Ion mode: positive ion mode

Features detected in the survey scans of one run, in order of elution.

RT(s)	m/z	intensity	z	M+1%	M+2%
752	112.524	2.7e1	-	-	-
753	289.624	3.2e1	2	22	-
753	355.270	2.5e1	-	-	-
754	544.306	3.9e1	-	-	-
754	433.215	2.8e1	-	-	-
754	140.998	2.2e1	-	-	-
754	241.883	1.7e1	-	-	-
754	624.232	1.3e1	-	-	-
755	158.008	2.0e1	-	-	-
755	113.973	4.5e1	-	-	-
755	154.966	1.5e1	-	-	-
756	100.015	1.4e1	-	-	-
757	101.075	1.3e1	-	-	-
758	149.025	3.9e1	-	-	-
758	112.521	2.3e1	-	-	-
759	139.994	4.7e1	-	-	-
759	113.967	3.4e1	-	-	-
760	141.960	3.2e1	-	-	-
760	145.957	1.9e1	-	-	-
760	165.994	1.3e1	-	-	-
760	546.281	1.5e1	-	-	-
760	156.991	1.4e1	-	-	-
761	125.971	1.7e1	-	-	-
761	140.998	2.7e1	-	-	-
762	143.962	3.5e1	-	-	-
762	113.022	3.1e1	-	-	-
763	128.956	2.0e1	-	-	-
764	139.994	6.4e1	-	-	-
764	158.965	4.3e1	-	-	-
764	140.954	1.4e1	-	-	-
765	137.965	1.7e1	-	-	-
765	101.072	1.5e1	-	-	-
765	100.019	2.3e1	-	-	-
765	223.985	2.2e1	-	-	-
765	117.965	1.3e1	-	-	-
766	529.232	1.5e1	-	-	-
767	313.894	1.4e1	-	-	-
768	139.990	5.6e1	-	-	-
768	335.245	3.7e1	-	-	-
768	110.023	3.0e1	-	-	-
769	184.989	5.3e1	-	-	-
770	471.234	3.4e1	-	-	-
770	145.957	1.5e1	-	-	-
770	338.258	4.7e1	-	-	-
770	115.969	3.1e1	-	-	-
770	165.987	2.3e1	-	-	-
771	433.213	1.8e1	-	-	-
771	471.223	2.7e1	-	-	-
772	489.226	3.8e1	-	-	-
772	143.960	3.2e1	-	-	-
772	145.953	2.0e1	-	-	-
773	548.331	1.9e1	-	-	-
773	565.181	2.9e1	-	-	-
773	113.019	2.6e1	-	-	-
774	509.259	6.3e1	-	-	-
774	243.886	2.2e1	-	-	-
774	154.975	2.0e1	-	-	-
775	531.236	5.6e1	-	-	-
775	112.519	2.8e1	-	-	-
776	491.244	4.3e1	-	-	-
776	565.166	2.5e1	-	-	-
776	117.965	1.3e1	-	-	-
777	141.960	3.6e1	-	-	-
777	100.016	1.7e1	-	-	-
777	532.245	1.7e1	-	-	-
777	241.876	1.9e1	-	-	-
778	742.422	2.4e1	-	-	-
779	165.989	2.4e1	-	-	-
779	547.316	3.3e1	-	-	-
779	140.999	3.2e1	-	-	-
780	588.334	3.8e1	-	-	-
780	533.373	3.4e1	-	-	-
780	145.949	1.7e1	-	-	-
780	113.969	3.3e1	-	-	-
780	901.420	2.1e1	-	-	-
780	623.319	1.7e1	-	-	-
781	158.965	3.0e1	-	-	-
781	101.074	1.7e1	-	-	-
781	588.319	4.8e1	-	-	-
781	975.387	1.8e1	-	-	-
782	335.248	4.8e1	-	-	-
782	550.389	4.9e1	-	-	-
782	466.695	3.1e1	-	-	-
782	145.956	1.9e1	-	-	-
782	589.331	1.8e1	-	-	-
782	415.202	1.4e1	-	-	-
783	465.695	6.2e1	-	-	-
783	271.077	3.1e1	-	-	-
783	634.406	2.6e1	-	-	-
783	223.983	1.9e1	-	-	-
783	892.480	1.9e1	-	-	-
783	902.899	1.6e1	-	-	-
783	158.006	1.4e1	-	-	-
783	464.193	3.5e1	2	63	-
783	742.408	2.6e1	-	-	-
783	927.376	2.5e1	-	-	-
783	243.875	1.8e1	-	-	-
783	524.270	1.3e1	-	-	-
784	712.427	6.7e1	1	32	-
784	464.185	3.3e1	-	-	-
784	683.375	1.4e1	-	-	-
784	545.344	6.1e1	-	-	-
784	829.382	2.0e1	-	-	-
784	1031.275	1.4e1	-	-	-
785	693.407	5.5e1	-	-	-
785	143.958	3.4e1	-	-	-
785	748.386	1.9e1	-	-	-
785	968.381	1.4e1	-	-	-
785	313.893	1.5e1	-	-	-
786	182.964	4.9e1	-	-	-
788	466.191	5.1e1	-	-	-
788	271.185	2.6e1	-	-	-
788	223.989	2.3e1	-	-	-
788	465.691	5.1e1	-	-	-
789	100.019	1.7e1	-	-	-
789	353.251	4.2e1	-	-	-
789	550.379	3.5e1	-	-	-
789	140.995	2.6e1	-	-	-
789	165.987	2.0e1	-	-	-
789	100.016	2.0e1	-	-	-
789	261.216	1.3e1	-	-	-
790	137.969	1.4e1	-	-	-
791	184.982	5.2e1	-	-	-
791	140.957	1.9e1	-	-	-
791	507.314	1.8e1	-	-	-
792	284.896	1.3e1	-	-	-
792	141.982	3.4e1	-	-	-
793	158.965	3.0e1	-	-	-
793	117.967	1.5e1	-	-	-
793	313.891	1.4e1	-	-	-
794	113.021	2.6e1	-	-	-
794	243.885	2.2e1	-	-	-
794	137.966	1.3e1	-	-	-
794	140.999	3.6e1	-	-	-
794	165.989	2.6e1	-	-	-
794	418.225	2.0e1	-	-	-
794	774.432	1.5e1	-	-	-
795	154.971	2.4e1	-	-	-
795	143.963	4.5e1	-	-	-
795	515.287	1.4e1	-	-	-
796	463.281	2.1e1	-	-	-
797	417.222	5.9e1	-	-	-
797	184.985	5.3e1	-	-	-
797	491.139	2.8e1	-	-	-
797	110.019	2.5e1	-	-	-
798	457.212	3.1e1	-	-	-
798	223.982	2.5e1	-	-	-
799	158.002	1.6e1	-	-	-
799	113.973	2.8e1	-	-	-
799	154.972	2.0e1	-	-	-
800	435.225	3.5e1	-	-	-
801	137.969	1.3e1	-	-	-
801	354.257	3.0e1	-	-	-
802	545.346	3.7e1	-	-	-
802	145.955	1.7e1	-	-	-
802	779.403	3.5e1	-	-	-
802	223.985	2.3e1	-	-	-
803	261.221	3.3e1	-	-	-
803	241.883	2.6e1	-	-	-
803	506.223	2.4e1	-	-	-
804	113.020	2.9e1	-	-	-
804	243.880	2.4e1	-	-	-
804	774.445	2.1e1	-	-	-
804	101.076	1.9e1	-	-	-
804	137.967	1.8e1	-	-	-
804	510.264	1.9e1	-	-	-
804	339.264	1.6e1	-	-	-
804	467.230	1.5e1	-	-	-
805	158.004	1.5e1	-	-	-
805	186.974	3.5e1	-	-	-
805	115.969	3.3e1	-	-	-
805	156.990	1.5e1	-	-	-
806	140.997	3.6e1	-	-	-
806	112.522	2.9e1	-	-	-
806	555.248	1.3e1	-	-	-
807	338.265	3.9e1	-	-	-
807	565.174	2.7e1	-	-	-
807	313.248	1.9e1	-	-	-
807	100.018	1.6e1	-	-	-
807	270.594	1.3e1	-	-	-
807	290.601	3.2e1	-	-	-
807	158.966	2.3e1	-	-	-
807	165.983	1.7e1	-	-	-
808	113.017	2.4e1	-	-	-
808	537.155	4.6e1	-	-	-
809	466.234	4.4e1	-	-	-
809	300.963	1.8e1	-	-	-
809	313.893	1.8e1	-	-	-
809	992.480	1.4e1	-	-	-
809	182.964	3.9e1	-	-	-
809	223.988	2.5e1	-	-	-
809	263.235	2.4e1	-	-	-
809	154.973	1.8e1	-	-	-
810	270.086	4.6e1	-	-	-
810	141.960	2.9e1	-	-	-
810	113.966	2.4e1	-	-	-
810	991.474	2.7e1	-	-	-
810	524.336	2.6e1	-	-	-
810	711.142	1.8e1	-	-	-
811	290.596	4.8e1	-	-	-
811	484.242	2.4e1	-	-	-
811	506.228	5.5e1	-	-	-
811	492.252	3.7e1	-	-	-
811	894.426	2.8e1	-	-	-
811	536.151	2.7e1	-	-	-
812	537.169	4.6e1	-	-	-
812	243.879	2.4e1	-	-	-
812	143.961	4.0e1	-	-	-
812	304.969	2.7e1	-	-	-
812	291.096	1.3e1	-	-	-
813	965.453	5.9e1	1	59	-
813	599.371	2.7e1	-	-	-
813	300.968	2.4e1	-	-	-
813	917.447	2.0e1	-	-	-
813	889.448	1.8e1	-	-	-
813	466.243	6.1e1	-	-	-
813	448.236	5.2e1	-	-	-
813	893.428	4.9e1	-	-	-
813	182.966	3.9e1	-	-	-
813	336.313	3.1e1	-	-	-
813	691.405	1.4e1	-	-	-
814	893.411	6.0e1	-	-	-
814	633.375	4.2e1	-	-	-
814	565.163	2.1e1	-	-	-
814	987.456	1.9e1	-	-	-
814	302.967	5.8e1	-	-	-
814	184.986	5.5e1	-	-	-
814	241.882	2.3e1	-	-	-
814	464.178	1.9e1	-	-	-
814	418.228	1.6e1	-	-	-
815	578.159	3.1e1	-	-	-
815	158.965	2.3e1	-	-	-
815	992.473	1.3e1	-	-	-
815	512.199	1.3e1	-	-	-
816	304.966	2.4e1	-	-	-
816	141.002	3.9e1	-	-	-
816	547.360	1.5e1	-	-	-
817	101.078	2.2e1	-	-	-
817	143.964	4.9e1	-	-	-
818	271.084	2.4e1	-	-	-
818	184.983	6.8e1	-	-	-
818	633.374	2.1e1	-	-	-
818	338.266	2.0e1	-	-	-
819	182.967	4.4e1	-	-	-
819	113.020	3.2e1	-	-	-
819	223.988	2.9e1	-	-	-
820	110.023	2.7e1	-	-	-
820	101.075	1.8e1	-	-	-
820	142.997	1.7e1	-	-	-
821	158.967	2.0e1	-	-	-
821	156.993	1.3e1	-	-	-
822	615.379	2.0e1	-	-	-
822	165.988	2.2e1	-	-	-
822	617.388	1.7e1	-	-	-
823	182.959	4.1e1	-	-	-
823	457.218	3.0e1	-	-	-
823	302.969	1.3e1	-	-	-
823	241.876	2.2e1	-	-	-
824	140.996	4.4e1	-	-	-
824	186.978	3.5e1	-	-	-
824	607.220	3.0e1	1	40	-
824	633.366	1.7e1	-	-	-
824	144.981	1.4e1	-	-	-
824	277.211	4.4e1	-	-	-
826	482.297	2.5e1	-	-	-
826	100.017	2.4e1	-	-	-
826	125.975	1.4e1	-	-	-
826	115.970	3.0e1	-	-	-
827	599.389	2.1e1	-	-	-
828	165.992	1.8e1	-	-	-
828	465.240	1.7e1	-	-	-
828	691.331	1.7e1	-	-	-
828	137.966	1.6e1	-	-	-
828	313.896	1.9e1	-	-	-
829	491.143	2.8e1	-	-	-
830	337.263	5.5e1	-	-	-
830	223.987	3.1e1	-	-	-
830	280.254	2.0e1	-	-	-
831	243.884	3.3e1	-	-	-
831	142.991	2.1e1	-	-	-
831	489.332	1.3e1	-	-	-
832	263.234	2.7e1	-	-	-
833	113.969	3.6e1	-	-	-
833	158.962	2.5e1	-	-	-
833	101.077	2.0e1	-	-	-
834	184.985	7.5e1	-	-	-
835	143.963	5.6e1	-	-	-
835	186.978	3.7e1	-	-	-
836	140.956	1.5e1	-	-	-
836	284.904	1.8e1	-	-	-
837	243.881	4.3e1	-	-	-
838	491.138	2.2e1	-	-	-
838	141.000	4.8e1	-	-	-
838	223.982	3.4e1	-	-	-
838	137.966	1.5e1	-	-	-
839	617.371	7.1e1	-	-	-
839	317.204	1.7e1	-	-	-
839	581.362	1.4e1	-	-	-
840	182.962	4.8e1	-	-	-
840	616.377	4.7e1	-	-	-
840	601.379	3.0e1	-	-	-
840	615.364	4.6e1	-	-	-
840	158.966	1.9e1	-	-	-
841	100.514	6.3e1	-	-	-
841	142.994	2.1e1	-	-	-
841	114.019	1.5e1	-	-	-
841	128.953	1.3e1	-	-	-
842	112.522	3.5e1	-	-	-
842	457.210	2.8e1	-	-	-
842	101.079	2.0e1	-	-	-
842	665.362	1.3e1	-	-	-
842	140.995	4.1e1	-	-	-
843	435.232	2.4e1	-	-	-
843	245.224	2.0e1	-	-	-
843	111.524	5.9e1	-	-	-
843	263.233	5.4e1	-	-	-
843	141.988	3.6e1	-	-	-
843	145.956	2.2e1	-	-	-
844	264.233	1.7e1	-	-	-
845	355.274	3.8e1	-	-	-
845	143.959	3.8e1	-	-	-
845	165.985	1.6e1	-	-	-
846	337.261	6.3e1	-	-	-
846	338.269	1.9e1	-	-	-
846	354.917	1.5e1	-	-	-
847	182.962	4.1e1	-	-	-
847	339.132	2.6e1	-	-	-
847	578.165	2.0e1	-	-	-
848	374.290	7.6e1	-	-	-
848	541.156	5.2e1	-	-	-
848	141.984	4.3e1	-	-	-
848	113.020	3.1e1	-	-	-
848	109.107	2.0e1	-	-	-
848	225.038	1.7e1	-	-	-
848	610.331	3.5e1	-	-	-
849	333.137	7.3e1	-	-	-
849	243.205	3.9e1	-	-	-
849	578.155	2.4e1	-	-	-
849	540.158	4.9e1	-	-	-
849	301.193	1.7e1	-	-	-
849	154.970	1.6e1	-	-	-
850	101.077	1.9e1	-	-	-
850	313.902	1.8e1	-	-	-
850	123.126	1.3e1	-	-	-
850	302.968	1.6e1	-	-	-
850	101.513	1.3e1	-	-	-
851	813.313	4.3e1	-	-	-
851	987.455	2.6e1	-	-	-
851	165.994	1.6e1	-	-	-
851	527.207	1.4e1	-	-	-
852	273.074	4.7e1	-	-	-
852	115.967	2.1e1	-	-	-
852	540.149	4.7e1	-	-	-
852	654.237	3.5e1	-	-	-
852	668.329	3.0e1	-	-	-
852	760.323	2.2e1	-	-	-
852	533.186	1.3e1	-	-	-
853	725.366	2.9e1	-	-	-
853	182.958	2.7e1	-	-	-
853	1248.513	1.5e1	-	-	-
853	624.280	4.8e1	2	60	-
853	812.480	3.4e1	-	-	-
853	816.345	2.9e1	-	-	-
853	141.988	2.6e1	-	-	-
853	587.302	2.1e1	-	-	-
853	652.229	1.4e1	-	-	-
854	667.329	7.5e1	-	-	-
854	765.324	4.8e1	1	64	-
854	691.350	4.2e1	-	-	-
854	768.332	3.9e1	-	-	-
854	738.887	3.4e1	-	-	-
854	737.855	2.5e1	-	-	-
854	817.338	2.3e1	-	-	-
854	1246.544	1.5e1	-	-	-
854	1443.791	6.7e1	-	-	-
854	1444.776	5.8e1	-	-	-
854	814.324	5.8e1	-	-	-
854	649.360	5.1e1	-	-	-
854	1095.059	4.1e1	-	-	-
854	1252.539	3.6e1	-	-	-
854	1096.092	3.1e1	-	-	-
854	726.363	2.6e1	-	-	-
854	383.677	2.4e1	-	-	-
854	1096.569	2.2e1	-	-	-
854	1731.757	1.7e1	-	-	-
854	623.783	1.3e1	-	-	-
855	694.421	7.3e1	-	-	-
855	749.372	6.8e1	-	-	-
855	815.327	6.3e1	-	-	-
855	807.331	4.5e1	-	-	-
855	738.867	3.9e1	-	-	-
855	186.983	2.9e1	-	-	-
855	1009.429	2.6e1	-	-	-
855	767.342	6.5e1	-	-	-
855	353.252	6.0e1	-	-	-
855	650.371	2.6e1	-	-	-
855	1247.555	2.5e1	-	-	-
855	798.474	2.2e1	-	-	-
856	769.338	4.2e1	-	-	-
856	181.121	3.0e1	-	-	-
